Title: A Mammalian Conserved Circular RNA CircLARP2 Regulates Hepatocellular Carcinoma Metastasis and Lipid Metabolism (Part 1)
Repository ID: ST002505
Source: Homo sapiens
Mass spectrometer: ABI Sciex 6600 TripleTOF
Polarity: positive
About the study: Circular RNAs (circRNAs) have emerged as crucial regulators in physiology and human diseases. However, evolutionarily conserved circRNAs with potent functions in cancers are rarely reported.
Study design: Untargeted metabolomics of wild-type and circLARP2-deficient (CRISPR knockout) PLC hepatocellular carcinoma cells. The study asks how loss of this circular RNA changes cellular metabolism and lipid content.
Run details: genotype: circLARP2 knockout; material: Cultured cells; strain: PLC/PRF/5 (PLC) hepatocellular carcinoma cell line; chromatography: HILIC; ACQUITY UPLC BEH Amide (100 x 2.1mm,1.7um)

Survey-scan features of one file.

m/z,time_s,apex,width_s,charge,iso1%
728.519,540,1.8e6,5,-,-
774.526,540,1.7e6,5,-,-
722.568,540,1.7e6,6,1,54
719.569,540,1.5e6,6,-,-
636.494,541,7.4e6,6,1,33
708.541,541,6.2e6,5,1,37
844.581,541,3.7e6,7,-,-
883.530,542,2.8e6,4,-,-
269.210,542,2.1e6,38,-,-
797.528,542,2.0e6,14,-,-
811.602,542,1.7e6,5,-,-
1406.914,542,1.6e6,4,-,-
623.502,543,1.1e7,7,1,48
878.573,543,8.0e6,3,1,40
928.588,543,6.0e6,7,1,66
736.584,543,5.9e6,8,1,45
861.546,543,5.4e6,6,1,69
845.584,543,3.3e6,5,-,-
906.604,543,2.6e6,4,-,-
812.543,543,2.4e6,8,-,-
556.529,543,2.3e6,6,-,-
786.502,543,1.9e6,4,-,-
817.592,543,1.7e6,11,-,-
534.487,543,1.6e6,5,-,-
615.534,543,1.5e6,6,1,64
911.562,544,4.9e6,5,1,72
1536.096,544,4.2e6,4,1,91
844.524,544,2.6e6,7,-,-
1525.101,545,1.9e6,4,1,86
1520.097,545,1.5e6,6,-,-
1550.115,545,9.1e6,6,1,93
1562.113,545,8.9e6,5,1,107
750.563,545,8.8e6,8,1,58
1588.129,545,7.3e6,4,1,82
1532.118,545,2.9e6,3,-,-
1570.117,546,1.1e7,4,1,91
802.572,546,5.8e6,6,1,46
802.491,546,3.9e6,6,-,-
678.540,546,3.9e6,6,-,-
629.539,546,2.4e6,10,-,-
